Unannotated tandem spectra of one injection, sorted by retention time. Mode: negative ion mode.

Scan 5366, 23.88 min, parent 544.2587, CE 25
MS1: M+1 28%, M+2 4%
**abundant, > 20 %** 202.079 / 544.259
**less abundant, 5–20 %** 202.050 / 202.101 / 464.302 / 465.305
**low abundance, ≤ 5 %** 96.960 / 150.934 / 150.939 / 202.108 / 202.113 / 202.126 / 202.888 / 466.306

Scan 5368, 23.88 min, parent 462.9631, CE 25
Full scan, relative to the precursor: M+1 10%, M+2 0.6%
**abundant, > 20 %** 202.079
**less abundant, 5–20 %** 168.989 / 202.101 / 218.986 / 418.974
**low abundance, ≤ 5 %** 196.984 / 201.071 / 202.043 / 202.108 / 202.113 / 202.888 / 219.990 / 268.984 / 419.978 / 452.650

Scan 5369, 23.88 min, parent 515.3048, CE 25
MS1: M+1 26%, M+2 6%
**abundant, > 20 %** 202.079 / 515.306
**less abundant, 5–20 %** 202.101
**low abundance, ≤ 5 %** 201.072 / 202.038 / 202.043 / 202.108 / 202.113 / 202.888 / 255.202 / 428.022 / 430.195

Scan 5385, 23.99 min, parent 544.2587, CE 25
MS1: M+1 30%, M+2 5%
**abundant, > 20 %** 202.079
**less abundant, 5–20 %** 202.050 / 202.101 / 464.303 / 544.260
**low abundance, ≤ 5 %** 96.960 / 116.035 / 201.070 / 202.108 / 202.114 / 202.887 / 464.338 / 465.307

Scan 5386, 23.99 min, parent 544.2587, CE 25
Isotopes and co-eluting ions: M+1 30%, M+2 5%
**abundant, > 20 %** 202.079 / 544.259
**less abundant, 5–20 %** 202.101 / 464.302 / 465.305
**low abundance, ≤ 5 %** 96.960 / 147.149 / 201.070 / 202.043 / 202.108 / 202.113 / 202.889 / 242.004 / 353.886 / 453.681

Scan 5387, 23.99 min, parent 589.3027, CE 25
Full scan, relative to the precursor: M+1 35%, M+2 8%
**abundant, > 20 %** 202.079
**less abundant, 5–20 %** 202.101 / 202.108 / 255.150 / 287.141 / 589.305
**low abundance, ≤ 5 %** 150.942 / 202.043 / 202.113 / 202.889

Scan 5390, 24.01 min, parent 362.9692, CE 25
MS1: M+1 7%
**abundant, > 20 %** 168.989 / 202.079 / 318.980
**less abundant, 5–20 %** 118.992 / 202.050 / 202.101
**low abundance, ≤ 5 %** 91.880 / 149.986 / 169.993 / 201.071 / 202.045 / 202.107 / 202.115 / 202.887 / 267.803 / 318.957 / 319.002 / 319.983

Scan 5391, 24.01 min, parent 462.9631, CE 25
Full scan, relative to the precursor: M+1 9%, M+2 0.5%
**abundant, > 20 %** 168.989 / 202.079 / 218.986 / 418.974
**less abundant, 5–20 %** 202.050 / 202.101 / 268.983
**low abundance, ≤ 5 %** 118.992 / 123.087 / 196.984 / 202.114 / 202.200 / 202.888 / 219.989 / 277.798 / 419.004 / 419.978

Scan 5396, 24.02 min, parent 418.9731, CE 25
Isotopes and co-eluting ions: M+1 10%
**abundant, > 20 %** 202.079
**less abundant, 5–20 %** 168.989 / 202.043 / 202.101 / 202.108 / 218.986 / 418.974
**low abundance, ≤ 5 %** 125.931 / 137.095 / 201.072 / 202.890 / 268.983 / 362.820

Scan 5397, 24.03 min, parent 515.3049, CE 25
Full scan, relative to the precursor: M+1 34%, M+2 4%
**abundant, > 20 %** 202.079 / 515.306
**less abundant, 5–20 %** 202.044 / 202.101 / 202.107
**low abundance, ≤ 5 %** 201.071 / 202.120 / 349.740

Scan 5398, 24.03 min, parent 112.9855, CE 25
**abundant, > 20 %** 68.995
**less abundant, 5–20 %** 112.985
**low abundance, ≤ 5 %** 61.790 / 66.384 / 69.244 / 83.294 / 89.659

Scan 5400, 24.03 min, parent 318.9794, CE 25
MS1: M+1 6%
**abundant, > 20 %** 118.992 / 168.989 / 202.079 / 318.980
**less abundant, 5–20 %** 169.993 / 202.101 / 202.108
**low abundance, ≤ 5 %** 119.996 / 164.050 / 202.039 / 202.043 / 202.888

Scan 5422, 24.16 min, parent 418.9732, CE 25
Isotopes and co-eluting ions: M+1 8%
**abundant, > 20 %** 202.079
**less abundant, 5–20 %** 168.989 / 202.050 / 202.101 / 218.986 / 418.974
**low abundance, ≤ 5 %** 201.071 / 202.115 / 202.888 / 216.009 / 268.983

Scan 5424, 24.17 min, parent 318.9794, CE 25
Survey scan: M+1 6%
**abundant, > 20 %** 118.992 / 168.989 / 202.079 / 318.980
**less abundant, 5–20 %** 202.101
**low abundance, ≤ 5 %** 169.993 / 201.071 / 202.044 / 202.107 / 202.120

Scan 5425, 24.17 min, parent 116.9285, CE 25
**abundant, > 20 %** 99.925 / 116.928
**less abundant, 5–20 %** 73.029
**low abundance, ≤ 5 %** 68.099 / 99.008

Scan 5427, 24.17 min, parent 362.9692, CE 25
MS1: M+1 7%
**abundant, > 20 %** 168.989 / 202.079 / 318.980
**less abundant, 5–20 %** 118.992 / 202.101 / 202.107
**low abundance, ≤ 5 %** 147.813 / 169.993 / 201.071 / 202.114 / 202.888 / 317.210 / 318.958 / 319.001 / 319.982

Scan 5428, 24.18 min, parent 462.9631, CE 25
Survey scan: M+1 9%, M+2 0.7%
**abundant, > 20 %** 168.989 / 202.079 / 218.986 / 418.974
**less abundant, 5–20 %** 202.050 / 202.101 / 268.984
**low abundance, ≤ 5 %** 118.992 / 196.984 / 201.071 / 201.995 / 202.115 / 202.119 / 202.888 / 330.369 / 335.771 / 419.004 / 419.977

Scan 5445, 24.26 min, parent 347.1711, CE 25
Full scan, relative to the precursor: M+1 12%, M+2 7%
**abundant, > 20 %** 202.079
**less abundant, 5–20 %** 202.050 / 202.101
**low abundance, ≤ 5 %** 201.959 / 202.108 / 202.114 / 202.889

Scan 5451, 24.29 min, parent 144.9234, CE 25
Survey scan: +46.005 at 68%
**abundant, > 20 %** 100.933
**less abundant, 5–20 %** 73.943 / 80.995 / 101.060

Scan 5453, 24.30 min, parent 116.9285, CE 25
**abundant, > 20 %** 99.925 / 116.928
**less abundant, 5–20 %** 73.029
**low abundance, ≤ 5 %** 71.050 / 100.925

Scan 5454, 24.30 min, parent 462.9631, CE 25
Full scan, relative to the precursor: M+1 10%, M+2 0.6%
**abundant, > 20 %** 202.079
**less abundant, 5–20 %** 168.989 / 202.101 / 218.986
**low abundance, ≤ 5 %** 150.937 / 201.071 / 201.960 / 202.043 / 202.108 / 202.886 / 268.984 / 418.974

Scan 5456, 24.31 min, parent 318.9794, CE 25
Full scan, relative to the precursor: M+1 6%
**abundant, > 20 %** 118.992 / 168.989 / 202.079 / 318.980
**less abundant, 5–20 %** 202.101
**low abundance, ≤ 5 %** 169.993 / 202.038 / 202.108 / 202.113 / 202.888

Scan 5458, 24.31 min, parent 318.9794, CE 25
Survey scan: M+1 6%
**abundant, > 20 %** 118.992 / 168.989 / 202.079 / 318.980
**less abundant, 5–20 %** 202.101 / 202.107
**low abundance, ≤ 5 %** 119.996 / 150.926 / 150.935 / 150.942 / 168.811 / 169.993 / 201.071 / 202.039 / 202.043 / 202.888 / 222.851 / 266.130

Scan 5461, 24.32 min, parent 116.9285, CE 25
**abundant, > 20 %** 99.925 / 116.928
**less abundant, 5–20 %** 73.029 / 100.926
**low abundance, ≤ 5 %** 91.060

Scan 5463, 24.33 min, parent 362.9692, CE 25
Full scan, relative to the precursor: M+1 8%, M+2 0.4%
**abundant, > 20 %** 118.992 / 168.989 / 202.079 / 318.980
**less abundant, 5–20 %** 202.101 / 202.107
**low abundance, ≤ 5 %** 75.987 / 75.989 / 169.993 / 201.071 / 202.114 / 245.724 / 304.263 / 319.983

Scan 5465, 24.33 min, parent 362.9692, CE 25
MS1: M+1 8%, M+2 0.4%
**abundant, > 20 %** 168.989 / 202.079 / 318.980
**less abundant, 5–20 %** 118.992 / 202.101 / 202.108
**low abundance, ≤ 5 %** 150.925 / 150.933 / 150.941 / 150.949 / 169.993 / 201.072 / 202.039 / 202.042 / 202.113 / 202.887 / 310.228 / 318.958 / 319.983

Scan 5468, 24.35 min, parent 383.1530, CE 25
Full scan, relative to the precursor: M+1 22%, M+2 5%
**abundant, > 20 %** 202.079
**less abundant, 5–20 %** 202.101 / 383.154
**low abundance, ≤ 5 %** 96.960 / 202.039 / 202.043 / 202.108 / 202.113 / 202.888

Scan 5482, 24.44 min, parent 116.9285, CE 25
**abundant, > 20 %** 99.925 / 116.928
**less abundant, 5–20 %** 73.029 / 100.926
**low abundance, ≤ 5 %** 66.983 / 69.003 / 93.037

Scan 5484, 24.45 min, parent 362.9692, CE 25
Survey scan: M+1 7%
**abundant, > 20 %** 168.989 / 202.079 / 318.980
**less abundant, 5–20 %** 118.992 / 202.101 / 202.107
**low abundance, ≤ 5 %** 119.019 / 159.203 / 169.993 / 193.804 / 201.071 / 202.050 / 202.114 / 202.888 / 210.073 / 319.984

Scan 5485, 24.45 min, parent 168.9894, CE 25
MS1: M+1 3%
**abundant, > 20 %** 168.989
**low abundance, ≤ 5 %** 66.672 / 68.041 / 87.485 / 114.811 / 157.686 / 165.863

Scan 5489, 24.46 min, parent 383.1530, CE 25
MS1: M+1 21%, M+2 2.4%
**abundant, > 20 %** 202.079
**less abundant, 5–20 %** 96.960 / 202.050 / 202.101 / 383.154
**low abundance, ≤ 5 %** 150.939 / 201.071 / 202.044 / 202.108 / 202.114 / 202.119 / 202.882 / 237.823

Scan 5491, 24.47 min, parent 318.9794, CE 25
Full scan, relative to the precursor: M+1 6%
**abundant, > 20 %** 118.992 / 168.989 / 202.079 / 318.980
**less abundant, 5–20 %** 202.101
**low abundance, ≤ 5 %** 169.993 / 201.070 / 202.108

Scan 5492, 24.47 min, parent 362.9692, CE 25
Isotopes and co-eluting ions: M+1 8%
**abundant, > 20 %** 168.989 / 202.079 / 318.980
**less abundant, 5–20 %** 118.992 / 202.101
**low abundance, ≤ 5 %** 117.973 / 132.004 / 140.105 / 169.993 / 201.071 / 202.108 / 202.114 / 202.119 / 202.888 / 319.983

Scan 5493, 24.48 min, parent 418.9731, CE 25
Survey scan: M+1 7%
**abundant, > 20 %** 202.079
**less abundant, 5–20 %** 168.989 / 202.101 / 218.986 / 418.974
**low abundance, ≤ 5 %** 118.992 / 150.922 / 150.938 / 150.962 / 151.047 / 202.038 / 202.043 / 202.108 / 202.887 / 258.981 / 268.983

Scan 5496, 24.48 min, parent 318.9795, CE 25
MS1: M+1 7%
**abundant, > 20 %** 118.992 / 168.989 / 202.079 / 318.980
**less abundant, 5–20 %** 202.101 / 202.108
**low abundance, ≤ 5 %** 89.059 / 150.935 / 169.993 / 202.043 / 202.887

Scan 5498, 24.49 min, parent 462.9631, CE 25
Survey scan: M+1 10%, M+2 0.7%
**abundant, > 20 %** 168.989 / 202.079 / 418.974
**less abundant, 5–20 %** 202.101 / 218.986
**low abundance, ≤ 5 %** 118.992 / 196.985 / 201.070 / 202.039 / 202.043 / 202.107 / 202.113 / 202.888 / 268.984 / 332.708 / 419.976

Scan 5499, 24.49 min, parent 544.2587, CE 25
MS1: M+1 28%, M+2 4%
**abundant, > 20 %** 202.079 / 544.260
**less abundant, 5–20 %** 202.101 / 464.303 / 465.306
**low abundance, ≤ 5 %** 96.960 / 116.035 / 201.071 / 202.107 / 202.888

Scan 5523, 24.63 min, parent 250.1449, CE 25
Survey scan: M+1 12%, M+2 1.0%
**abundant, > 20 %** 202.079 / 250.145
**less abundant, 5–20 %** 202.101 / 202.107
**low abundance, ≤ 5 %** 150.935 / 150.941 / 201.071 / 202.120 / 202.887

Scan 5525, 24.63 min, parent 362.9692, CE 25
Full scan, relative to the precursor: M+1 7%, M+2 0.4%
**abundant, > 20 %** 168.989 / 202.079 / 318.980
**less abundant, 5–20 %** 118.992 / 202.101 / 202.107
**low abundance, ≤ 5 %** 88.091 / 169.993 / 201.071 / 202.120 / 202.888 / 288.781 / 319.984 / 339.307

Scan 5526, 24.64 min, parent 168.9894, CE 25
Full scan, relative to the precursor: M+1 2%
**abundant, > 20 %** 168.989
**low abundance, ≤ 5 %** 54.986 / 81.038 / 93.893 / 96.076 / 160.150 / 162.866

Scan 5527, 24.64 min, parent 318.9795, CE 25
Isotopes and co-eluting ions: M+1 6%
**abundant, > 20 %** 118.992 / 168.989 / 202.079 / 318.980
**less abundant, 5–20 %** 202.101
**low abundance, ≤ 5 %** 103.883 / 134.832 / 150.939 / 169.993 / 202.107 / 202.120 / 202.888 / 304.254

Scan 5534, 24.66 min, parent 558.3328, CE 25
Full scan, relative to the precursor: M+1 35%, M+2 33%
**abundant, > 20 %** 202.079 / 283.264
**less abundant, 5–20 %** 202.050 / 202.101 / 508.342
**low abundance, ≤ 5 %** 150.929 / 150.939 / 150.955 / 201.071 / 202.107 / 202.114 / 202.126 / 202.890 / 224.070 / 284.268 / 509.345

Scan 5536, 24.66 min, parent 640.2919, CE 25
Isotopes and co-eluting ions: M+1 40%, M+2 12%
**abundant, > 20 %** 116.928 / 202.079
**less abundant, 5–20 %** 202.050 / 202.101
**low abundance, ≤ 5 %** 117.928 / 201.071 / 202.114 / 202.889 / 640.294

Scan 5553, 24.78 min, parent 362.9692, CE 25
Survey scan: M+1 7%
**abundant, > 20 %** 168.989 / 202.079 / 318.980
**less abundant, 5–20 %** 118.992 / 202.051 / 202.101
**low abundance, ≤ 5 %** 169.993 / 201.071 / 202.108 / 202.888 / 317.133 / 318.958 / 319.001 / 319.984

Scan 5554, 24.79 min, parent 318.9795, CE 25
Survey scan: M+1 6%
**abundant, > 20 %** 118.992 / 168.989 / 202.079 / 318.980
**less abundant, 5–20 %** 202.101
**low abundance, ≤ 5 %** 169.993 / 202.043 / 202.108 / 202.120 / 202.890

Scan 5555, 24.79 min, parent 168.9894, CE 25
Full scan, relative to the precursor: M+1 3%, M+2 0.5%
**abundant, > 20 %** 168.989
**less abundant, 5–20 %** 150.936
**low abundance, ≤ 5 %** 102.092 / 144.112 / 150.945 / 150.953

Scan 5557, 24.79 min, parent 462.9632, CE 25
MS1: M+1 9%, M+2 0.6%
**abundant, > 20 %** 202.079
**less abundant, 5–20 %** 168.989 / 202.050 / 202.101 / 218.986
**low abundance, ≤ 5 %** 196.984 / 201.070 / 202.039 / 202.043 / 202.108 / 202.113 / 202.887 / 268.983 / 269.249 / 418.974

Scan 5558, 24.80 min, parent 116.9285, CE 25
**abundant, > 20 %** 99.925 / 116.928
**less abundant, 5–20 %** 73.029
**low abundance, ≤ 5 %** 71.050 / 99.008

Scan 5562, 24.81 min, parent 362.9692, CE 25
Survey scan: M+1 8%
**abundant, > 20 %** 168.989 / 202.079 / 318.980
**less abundant, 5–20 %** 118.992 / 202.101 / 202.107
**low abundance, ≤ 5 %** 169.993 / 201.071 / 202.114 / 319.982 / 338.941

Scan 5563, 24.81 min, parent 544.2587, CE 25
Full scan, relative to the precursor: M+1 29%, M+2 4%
**abundant, > 20 %** 202.079 / 544.259
**less abundant, 5–20 %** 202.050 / 202.101 / 464.302
**low abundance, ≤ 5 %** 116.035 / 202.108 / 202.114 / 387.205 / 465.306

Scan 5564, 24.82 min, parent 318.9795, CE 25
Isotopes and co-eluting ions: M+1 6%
**abundant, > 20 %** 118.992 / 168.989 / 202.079 / 318.980
**less abundant, 5–20 %** 169.993 / 202.101
**low abundance, ≤ 5 %** 59.978 / 119.995 / 150.939 / 150.947 / 150.955 / 150.963 / 201.072 / 202.114 / 202.888

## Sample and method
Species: Homo sapiens
MS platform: Thermo Fisher Scientific Orbitrap Fusion
Preparation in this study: Milk and stool extracted with ice-cold methanol (stool in methanol:water 1:1, bead-beaten), diluted 1:10; reversed-phase Luna C18 LC, Orbitrap Fusion, positive and negative mode, 120,000 resolution.
Extract: methanol
Material: infant stool
Clinical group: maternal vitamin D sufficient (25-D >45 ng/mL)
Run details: vitamin d status: High; chromatography: Reversed phase; Phenomenex Luna C18 (100 mm x 1 mm, 3-micron, 100 angstrom Pore)
Dataset: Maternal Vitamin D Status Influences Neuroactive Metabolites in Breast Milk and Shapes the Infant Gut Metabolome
